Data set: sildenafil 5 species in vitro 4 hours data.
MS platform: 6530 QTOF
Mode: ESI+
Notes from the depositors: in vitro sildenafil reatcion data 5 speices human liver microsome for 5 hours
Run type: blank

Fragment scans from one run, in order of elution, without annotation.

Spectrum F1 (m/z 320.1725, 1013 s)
Abundant (> 50 %) | 100.0492, 202.9067
Less abundant (15–50 %) | 150.9576, 235.1217, 274.1870, 272.9948, 152.0785, 208.9313, 137.0790, 132.0462, 157.0938, 181.1101, 220.9332
Low abundance (≤ 15 %) | 184.9050, 106.9896, 218.8896, 152.8869, 179.0205

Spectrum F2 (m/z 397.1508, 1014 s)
Abundant (> 50 %) | 123.0491, 278.8248
Less abundant (15–50 %) | 346.7815, 105.0644, 139.0049
Low abundance (≤ 15 %) | 119.0848, 231.1213, 248.0399, 192.7942, 336.8148

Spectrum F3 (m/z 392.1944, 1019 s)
Abundant (> 50 %) | 136.0727, 216.9003, 218.9724, 117.0584, 238.1354
Less abundant (15–50 %) | 100.0497, 256.8291, 105.0714, 212.8644, 150.0628, 110.0967, 185.8681, 376.9128, 187.0536, 173.0461, 260.7647, 159.0428, 118.0710

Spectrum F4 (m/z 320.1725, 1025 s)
Abundant (> 50 %) | 100.0469, 108.0933
Less abundant (15–50 %) | 108.0436, 101.0135, 135.0781, 117.0084, 146.0679, 202.9022, 101.0494
Low abundance (≤ 15 %) | 218.0797, 117.0302, 216.9535, 312.8617, 190.8946, 100.1070, 166.2153, 108.1489, 159.9419

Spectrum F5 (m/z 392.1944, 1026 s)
Abundant (> 50 %) | 131.0467, 177.0291
Less abundant (15–50 %) | 173.0919, 144.9173, 100.0491, 190.0749, 119.0441, 160.0819, 159.0654, 214.8656, 127.0036
Low abundance (≤ 15 %) | 136.0791, 149.0603, 160.1398, 316.0848, 261.1277, 176.0923, 190.1181

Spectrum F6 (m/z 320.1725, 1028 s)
Abundant (> 50 %) | 100.0455
Less abundant (15–50 %) | 115.0563, 192.1458, 142.8904
Low abundance (≤ 15 %) | 109.0471, 202.9059, 125.0545, 125.0741, 124.9285, 101.9446, 149.0867, 203.0853, 123.0899, 109.0992, 105.9788, 100.1179, 224.2260, 259.8158

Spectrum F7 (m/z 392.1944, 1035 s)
Abundant (> 50 %) | 125.0643
Less abundant (15–50 %) | 101.0500, 100.0498, 136.0627
Low abundance (≤ 15 %) | 137.0938, 185.0937, 232.8710, 125.1416, 294.8581, 111.0143, 274.8026, 199.1956, 388.1810, 232.0624, 248.0902, 296.3558, 136.9708, 207.0470

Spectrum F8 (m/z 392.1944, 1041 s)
Abundant (> 50 %) | 100.0480
Less abundant (15–50 %) | 136.9349
Low abundance (≤ 15 %) | 343.1108, 205.8606, 286.8153, 186.1249, 212.8028, 136.9978, 381.9261, 153.8698, 285.0850, 270.7899, 374.0244

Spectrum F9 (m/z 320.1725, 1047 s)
Abundant (> 50 %) | 100.0480
Less abundant (15–50 %) | 130.8696, 202.9098
Low abundance (≤ 15 %) | 147.9399, 198.9297, 123.0802, 184.9102, 101.0606, 125.0611, 171.0658, 100.1341, 177.0584, 238.8931, 234.1307, 236.2469, 305.1637, 225.1313, 220.9137

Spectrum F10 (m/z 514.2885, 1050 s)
Abundant (> 50 %) | 304.8079, 145.0641
Less abundant (15–50 %) | 126.0225, 178.1346, 157.0489, 109.0999, 150.1321, 184.0559, 163.0755, 326.0889, 133.0985, 261.0738, 178.1716, 253.1508, 145.0984, 109.1269, 162.1166
Low abundance (≤ 15 %) | 211.1678

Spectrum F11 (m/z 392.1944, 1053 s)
Abundant (> 50 %) | 100.0497
Less abundant (15–50 %) | 108.0420, 207.1217, 228.8846, 237.0042, 190.9379
Low abundance (≤ 15 %) | 154.0905, 204.0862, 293.1144, 309.3581, 265.2278, 278.0890, 119.0304, 136.0546, 144.9802, 124.1284, 246.8782, 270.0696

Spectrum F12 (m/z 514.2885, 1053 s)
Abundant (> 50 %) | 117.0507
Less abundant (15–50 %) | 380.7901, 197.1349, 255.2068, 126.9847
Low abundance (≤ 15 %) | 162.0997, 355.8218, 237.1732, 295.9741, 100.0940, 403.7769, 138.0583, 381.7645, 200.1533, 306.7536, 142.0419, 300.8391, 402.1929

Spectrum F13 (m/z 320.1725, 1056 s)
Abundant (> 50 %) | 202.8972, 100.0475, 121.9705
Less abundant (15–50 %) | 125.0596, 131.0820, 199.8583, 104.9503, 184.8948
Low abundance (≤ 15 %) | 103.0008, 226.9314, 133.1046, 152.9656, 258.9768, 234.9463, 199.9257, 149.0877, 232.8095, 122.1089

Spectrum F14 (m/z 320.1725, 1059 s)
Abundant (> 50 %) | 100.0487, 110.0923, 198.9362, 101.0482, 136.0576
Less abundant (15–50 %) | 148.9645, 202.9031, 113.0423, 127.8807, 168.8915, 264.7813, 223.9862, 184.8977
Low abundance (≤ 15 %) | 149.0148, 187.8675, 136.9306, 100.1349, 312.3863

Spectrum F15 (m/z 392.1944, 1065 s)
Abundant (> 50 %) | 100.0473, 136.0621
Less abundant (15–50 %) | 108.0563, 274.8304, 205.0107, 146.1012
Low abundance (≤ 15 %) | 184.0998, 168.0965, 135.0416, 179.8527, 274.9288, 371.2616, 320.1126, 100.1228, 136.1131, 360.8329, 242.8472, 303.2267

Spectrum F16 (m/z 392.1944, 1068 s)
Abundant (> 50 %) | 100.0475, 136.0601
Less abundant (15–50 %) | 120.0799, 262.9178, 139.0001, 135.0425, 198.9456, 340.9174, 289.1497, 110.0704
Low abundance (≤ 15 %) | 214.9355, 246.8773, 319.1208, 214.0000, 259.1241, 356.2394, 148.0881, 280.1768

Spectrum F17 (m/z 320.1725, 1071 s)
Abundant (> 50 %) | 100.0488, 104.9646
Less abundant (15–50 %) | 274.8259, 184.9055, 231.8534, 123.0795, 126.0638
Low abundance (≤ 15 %) | 201.1339, 142.9590, 168.9184, 250.8890, 104.1023, 170.8673, 132.9117, 142.9985, 283.8705, 146.9895, 184.9862

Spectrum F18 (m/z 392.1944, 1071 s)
Abundant (> 50 %) | 100.0461, 142.9073, 167.0173
Less abundant (15–50 %) | 120.0784, 286.7798, 227.1802, 136.9315, 232.8652
Low abundance (≤ 15 %) | 194.0856, 205.0835, 108.0456, 253.8162, 302.8190, 202.9067, 216.9088, 267.0565, 337.2457, 267.0956

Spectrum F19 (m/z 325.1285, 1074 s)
Abundant (> 50 %) | 222.9165, 172.9375, 220.8755
Less abundant (15–50 %) | 223.1076, 220.9126, 189.9138, 168.8999, 122.9589, 136.0478, 204.0948, 186.8847, 267.1103, 214.8540, 187.0761, 202.9088, 152.9115, 162.9075
Low abundance (≤ 15 %) | 110.0604

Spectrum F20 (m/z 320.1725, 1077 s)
Abundant (> 50 %) | 202.9088, 100.0445, 171.0648
Less abundant (15–50 %) | 169.8516, 274.8379, 125.0622
Low abundance (≤ 15 %) | 102.0190, 245.8808, 115.0573, 275.7888, 274.9024, 281.1050, 258.2771, 293.9580, 305.1837, 186.9178, 257.8173, 256.7614

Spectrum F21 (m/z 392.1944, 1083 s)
Abundant (> 50 %) | 100.0477, 133.0979
Less abundant (15–50 %) | 119.0342, 214.8506, 262.8581, 100.0939, 241.0205, 189.1085, 232.8740, 136.0606
Low abundance (≤ 15 %) | 178.9421, 136.9434, 163.1143, 254.8499, 288.9032, 119.0843, 255.2798, 123.9437

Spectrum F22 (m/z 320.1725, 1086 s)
Abundant (> 50 %) | 100.0467
Less abundant (15–50 %) | 125.0545, 212.8705, 140.9536
Low abundance (≤ 15 %) | 101.0566, 159.8914, 269.1660, 170.1860, 224.0749, 150.9281, 149.8400, 147.8931, 249.1952, 140.9864, 176.0389, 212.9174, 267.7647, 235.2973

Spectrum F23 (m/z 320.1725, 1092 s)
Abundant (> 50 %) | 100.0491
Less abundant (15–50 %) | 152.9020, 101.0505, 202.9096, 200.9236
Low abundance (≤ 15 %) | 108.9587, 158.9459, 214.9329, 298.2334, 125.0583, 313.8548, 244.0978, 193.0892, 243.9726, 153.1499, 146.9186, 167.0578, 100.1169

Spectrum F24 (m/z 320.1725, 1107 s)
Abundant (> 50 %) | 100.0485
Less abundant (15–50 %) | 101.0505, 202.9109, 156.9674, 129.0105, 153.9545, 160.9537
Low abundance (≤ 15 %) | 184.9039, 171.0679, 100.0922, 159.0301, 101.1325, 120.9521, 141.8898, 101.1045, 188.8968, 159.0719, 112.9699

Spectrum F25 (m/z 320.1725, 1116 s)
Abundant (> 50 %) | 100.0475
Less abundant (15–50 %) | 125.0570, 202.9073, 101.0462, 184.9214
Low abundance (≤ 15 %) | 144.9134, 280.1429, 200.9270, 168.9273, 124.9975, 220.9233, 142.9586, 125.0971, 224.0942, 123.9565, 170.8596, 145.1064, 198.9644

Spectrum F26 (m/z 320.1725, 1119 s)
Abundant (> 50 %) | 100.0466
Less abundant (15–50 %) | 202.9069, 107.0863, 158.0984, 112.9735, 146.9167, 120.9938, 166.9449, 260.1680
Low abundance (≤ 15 %) | 182.9510, 149.0640, 140.9866, 260.2097, 146.0953, 150.9721, 132.8551, 245.3067, 157.8576

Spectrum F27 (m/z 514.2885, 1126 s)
Abundant (> 50 %) | 211.1394, 145.1006, 188.1117
Less abundant (15–50 %) | 246.1264, 156.9549, 183.1192, 221.1309, 171.0578, 119.0858, 323.2094, 149.1290, 157.1102, 253.1776, 213.1603, 101.0492, 120.0873, 238.1538, 208.1202

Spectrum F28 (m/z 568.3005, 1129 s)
Abundant (> 50 %) | 171.0612
Less abundant (15–50 %) | 100.0449, 371.1553, 312.1616, 356.1216, 344.8171, 234.9524
Low abundance (≤ 15 %) | 154.1255, 177.8258, 177.0674, 235.0296, 568.3073, 514.1680, 438.6783, 142.0899, 349.1548, 499.3277, 431.5204

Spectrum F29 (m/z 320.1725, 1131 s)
Abundant (> 50 %) | 100.0487
Less abundant (15–50 %) | 159.9168, 165.0238, 167.0761
Low abundance (≤ 15 %) | 182.9103, 141.9118, 110.9699, 220.8486, 240.8598, 128.8691, 220.8784, 236.1645, 204.9371, 202.9082, 165.0791, 315.3703, 100.0955, 180.9992

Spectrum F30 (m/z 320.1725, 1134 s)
Abundant (> 50 %) | 100.0481, 172.9895, 131.0860, 169.0735
Less abundant (15–50 %) | 188.9243, 202.9026, 311.2623, 229.1257, 217.0401, 186.9458
Low abundance (≤ 15 %) | 173.0920, 173.1163, 109.9413, 140.0534, 299.8303, 217.1089, 180.0070, 303.3464

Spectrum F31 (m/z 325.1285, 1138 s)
Abundant (> 50 %) | 262.8770
Less abundant (15–50 %) | 122.9796, 146.9708, 149.0970, 120.0023, 156.0316, 225.0486, 134.9169, 114.9563, 192.8878
Low abundance (≤ 15 %) | 220.9263, 131.1716, 202.9030, 136.0033, 194.8779, 203.8575, 284.7274, 203.2526

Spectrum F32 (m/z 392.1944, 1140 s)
Abundant (> 50 %) | 130.0727, 107.0440
Less abundant (15–50 %) | 115.0741, 100.0448, 206.8956, 145.0982, 216.8970, 276.1879, 180.0935, 269.1508, 200.2187
Low abundance (≤ 15 %) | 335.1729, 370.0132, 212.0152, 123.8609, 209.7535, 229.8863, 337.7632

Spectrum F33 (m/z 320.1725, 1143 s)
Abundant (> 50 %) | 101.0473, 119.9756, 100.0431
Less abundant (15–50 %) | 127.0739, 151.0119, 113.0459, 155.8785, 109.0631, 126.8731, 243.9480, 131.8956, 140.9121, 143.0848
Low abundance (≤ 15 %) | 219.0614, 101.1384, 189.9852, 190.0151, 174.8714

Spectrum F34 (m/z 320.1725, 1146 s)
Abundant (> 50 %) | 100.0472
Less abundant (15–50 %) | 127.0499, 220.9167
Low abundance (≤ 15 %) | 113.0588, 111.0396, 123.0956, 116.9481, 101.0470, 142.9420, 202.9008, 254.2508, 220.9650, 140.0158, 218.0501, 113.8837, 149.8348, 169.9126, 190.1564

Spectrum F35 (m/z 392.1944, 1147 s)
Abundant (> 50 %) | 100.0526, 312.1323, 198.8906, 173.0537
Less abundant (15–50 %) | 256.9072, 185.0587, 186.9094, 260.8423, 123.0346, 258.9184, 302.7684, 232.8660, 151.0495, 100.1228
Low abundance (≤ 15 %) | 296.0022, 276.8633, 232.9761, 256.9717

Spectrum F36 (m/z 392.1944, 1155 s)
Abundant (> 50 %) | 100.0465
Less abundant (15–50 %) | 214.8181, 215.9143, 192.9714, 136.0629
Low abundance (≤ 15 %) | 222.1810, 263.2046, 136.9264, 147.0415, 220.8959, 102.0562, 108.0483, 240.0854, 255.0305, 251.7320, 298.1473, 305.8066, 133.8400

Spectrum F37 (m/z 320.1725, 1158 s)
Abundant (> 50 %) | 100.0506
Less abundant (15–50 %) | 113.0591, 104.9531, 153.0667, 257.1248
Low abundance (≤ 15 %) | 206.8195, 202.9141, 220.9044, 200.9218, 125.0558, 183.9127, 156.0350, 158.9153, 155.0382, 171.0606, 171.0821, 131.0147, 184.8977

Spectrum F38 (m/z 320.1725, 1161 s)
Abundant (> 50 %) | 100.0464
Less abundant (15–50 %) | 258.8983, 125.0607, 101.0517
Low abundance (≤ 15 %) | 238.8646, 199.1429, 186.9253, 181.0966, 104.9564, 220.9153, 206.0762, 171.0766, 200.1532, 182.9004, 100.0144, 312.1432, 220.9421, 316.8846

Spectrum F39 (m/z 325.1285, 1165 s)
Abundant (> 50 %) | 194.8775
Less abundant (15–50 %) | 156.9722, 125.0635, 170.9030, 136.8757, 138.9665, 222.8694
Low abundance (≤ 15 %) | 212.8707, 282.9586, 220.9233, 232.8865, 194.9596, 130.9301, 268.1202, 188.9406, 195.0515, 200.9178, 105.0730

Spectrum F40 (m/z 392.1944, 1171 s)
Abundant (> 50 %) | 100.0459
Less abundant (15–50 %) | 232.1199, 172.8531, 220.9109, 137.0629, 274.8326, 318.8975, 230.7984
Low abundance (≤ 15 %) | 329.7127, 350.7827, 150.0650, 349.0959, 100.0957, 172.8974, 323.2954, 198.1251, 352.0488, 168.0282

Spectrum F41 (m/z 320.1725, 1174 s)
Abundant (> 50 %) | 100.0486
Less abundant (15–50 %) | 220.8958, 117.0108, 233.8629, 144.9796, 150.0633
Low abundance (≤ 15 %) | 103.0207, 275.1136, 254.2154, 131.0586, 201.1252, 202.9111, 103.0498, 145.0124, 117.0928, 168.8975, 150.1345, 253.1758

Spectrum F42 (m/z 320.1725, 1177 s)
Abundant (> 50 %) | 100.0498, 109.0501, 202.9056
Less abundant (15–50 %) | 129.9585, 143.0900, 139.0739, 205.0544, 136.9288, 129.0164, 184.8899
Low abundance (≤ 15 %) | 186.9092, 220.9150, 184.9164, 130.9878, 203.1667, 101.0631, 139.1565, 170.8710

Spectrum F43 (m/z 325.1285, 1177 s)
Abundant (> 50 %) | 202.9054, 113.9792
Less abundant (15–50 %) | 136.8827, 204.0302, 148.9420, 112.9640, 101.0816, 204.8822, 132.9170, 131.0837, 134.9683, 165.0668, 135.0442
Low abundance (≤ 15 %) | 144.9097, 220.9459, 128.9262, 148.9817, 117.0758

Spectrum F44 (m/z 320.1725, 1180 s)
Abundant (> 50 %) | 100.0469
Less abundant (15–50 %) | 125.0602, 137.1464, 182.9280, 178.0612, 167.8777, 160.9073, 164.8810, 140.9639
Low abundance (≤ 15 %) | 101.9611, 159.9091, 192.0877, 100.1055, 140.9930, 160.0394, 164.9053, 165.0805, 256.1288

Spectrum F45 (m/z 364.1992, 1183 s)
Abundant (> 50 %) | 125.0952, 202.9135
Less abundant (15–50 %) | 101.0500, 156.9012, 200.8438, 232.8450, 235.1075, 206.8778, 136.0665
Low abundance (≤ 15 %) | 120.9317, 125.1574, 187.8282, 243.9636, 202.1424, 223.0446, 232.8975

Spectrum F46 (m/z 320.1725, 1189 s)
Abundant (> 50 %) | 100.0488
Less abundant (15–50 %) | 160.9620, 198.9256, 160.9063, 125.0601, 109.0649, 156.9583, 253.9654, 128.9449, 254.8164, 202.9113, 101.0499, 204.8966, 200.0429
Low abundance (≤ 15 %) | 198.8642, 166.9250, 116.9318, 165.1033

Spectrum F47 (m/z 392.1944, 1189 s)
Abundant (> 50 %) | 100.0484, 211.8682
Less abundant (15–50 %) | 141.0251, 125.0986, 101.0497, 137.0604, 269.7837, 111.0438, 136.0740, 182.0668, 147.1495, 292.8307
Low abundance (≤ 15 %) | 125.0620, 136.0993, 125.1457, 234.1394, 172.8636, 162.9142

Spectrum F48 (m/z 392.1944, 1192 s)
Abundant (> 50 %) | 100.0499, 136.0658
Less abundant (15–50 %) | 261.9095
Low abundance (≤ 15 %) | 112.1115, 256.9214, 121.0984, 151.0750, 220.9279, 101.0473, 353.6935, 100.0971, 118.0360, 107.0909, 318.3159, 302.8800, 248.7888, 101.0747, 320.2560

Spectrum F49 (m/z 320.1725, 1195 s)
Abundant (> 50 %) | 100.0488
Less abundant (15–50 %) | 180.9533, 181.9452, 114.9679, 202.9060, 184.8959, 175.0710, 122.9565, 249.9935, 101.0574, 220.9146, 122.9834
Low abundance (≤ 15 %) | 111.0426, 250.0345, 130.9223, 125.0512, 183.0570, 220.9573

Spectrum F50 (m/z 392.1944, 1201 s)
Abundant (> 50 %) | 100.0476
Less abundant (15–50 %) | 324.0009, 167.0810, 190.0183
Low abundance (≤ 15 %) | 145.0144, 258.9042, 229.0513, 207.0971, 167.1146, 293.1806, 157.0465, 212.9632, 136.0371, 324.0584, 157.0696, 107.0491, 219.8671, 216.8894

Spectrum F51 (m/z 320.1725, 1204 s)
Abundant (> 50 %) | 100.0461
Less abundant (15–50 %) | 125.0559, 183.9097, 174.1258, 214.8894, 184.8973
Low abundance (≤ 15 %) | 157.0894, 204.2265, 240.8507, 183.9479, 128.9504, 100.1288, 160.9873, 159.1044, 183.1349, 160.8711, 249.0777

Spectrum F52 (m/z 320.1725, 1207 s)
Abundant (> 50 %) | 100.0505, 101.0479
Less abundant (15–50 %) | 199.9343, 182.9290, 198.9271, 113.0144, 153.9092, 246.8819
Low abundance (≤ 15 %) | 101.0136, 205.0260, 168.9124, 103.0533, 199.1018, 204.9685, 230.7533, 250.8245, 205.2265, 168.9419

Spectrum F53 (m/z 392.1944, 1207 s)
Abundant (> 50 %) | 143.0841, 140.9197
Less abundant (15–50 %) | 188.8842, 305.2252, 135.0996, 139.9270, 246.9857, 142.0763
Low abundance (≤ 15 %) | 167.0645, 171.1152, 130.0861, 100.0485, 305.8544, 135.1299, 232.8625, 219.0699, 108.0612, 112.9885

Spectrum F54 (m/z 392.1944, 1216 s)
Abundant (> 50 %) | 100.0471
Less abundant (15–50 %) | 178.0711, 136.0616, 145.0134, 260.8749, 108.0461, 109.0619
Low abundance (≤ 15 %) | 117.0704, 101.0520, 303.8115, 119.0306, 191.0672, 321.1471, 213.8642, 232.8640, 120.9748, 100.0091, 242.8676

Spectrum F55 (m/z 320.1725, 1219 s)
Abundant (> 50 %) | 100.0489
Less abundant (15–50 %) | 130.9564, 202.9021, 101.0478, 164.9345, 195.9890, 188.9813
Low abundance (≤ 15 %) | 176.9159, 123.0580, 214.8531, 100.9329, 186.9193, 100.1172, 168.9118, 120.9573, 200.1294, 196.0361, 215.0176

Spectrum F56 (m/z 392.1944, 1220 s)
Abundant (> 50 %) | 107.0838, 100.0484
Less abundant (15–50 %) | 136.9401, 192.9986, 174.9673, 101.0416, 101.0642, 256.8260, 286.7853, 103.9496, 198.8853, 133.1026, 137.0607, 108.0530, 182.9919, 213.9795, 222.0771, 232.8593

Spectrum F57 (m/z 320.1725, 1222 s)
Abundant (> 50 %) | 202.9098
Less abundant (15–50 %) | 100.0443, 171.0665, 128.8949, 182.1773, 205.0941, 109.0664
Low abundance (≤ 15 %) | 109.0914, 177.0828, 201.8150, 221.2427, 182.9065, 194.8946, 144.9278, 101.0499, 116.0097, 316.1405, 205.1653

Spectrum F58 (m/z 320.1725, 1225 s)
Abundant (> 50 %) | 202.9084, 100.0483
Less abundant (15–50 %) | 127.0083, 210.1068
Low abundance (≤ 15 %) | 129.9696, 126.0120, 145.9487, 306.6771, 101.0873, 304.2091, 202.9595, 233.9726, 203.0874, 125.0601, 277.3382, 278.1300, 258.7389, 148.9893

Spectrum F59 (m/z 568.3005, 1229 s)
Abundant (> 50 %) | 100.0492
Less abundant (15–50 %) | 551.2789, 445.1000, 107.9230
Low abundance (≤ 15 %) | 100.1221, 485.9204, 320.8806, 320.9120, 542.0464, 434.8250, 315.7135, 127.9849, 200.0385, 340.8506, 375.4650, 101.0470, 113.8648, 446.3580

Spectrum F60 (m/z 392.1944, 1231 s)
Abundant (> 50 %) | 100.0488
Less abundant (15–50 %) | 137.0656, 180.9346, 209.0746, 195.8608, 136.9293
Low abundance (≤ 15 %) | 101.0337, 202.9008, 244.9188, 186.9192, 265.1655, 195.8999, 202.8252, 292.8699, 182.0213, 282.0580, 339.1302, 353.9417
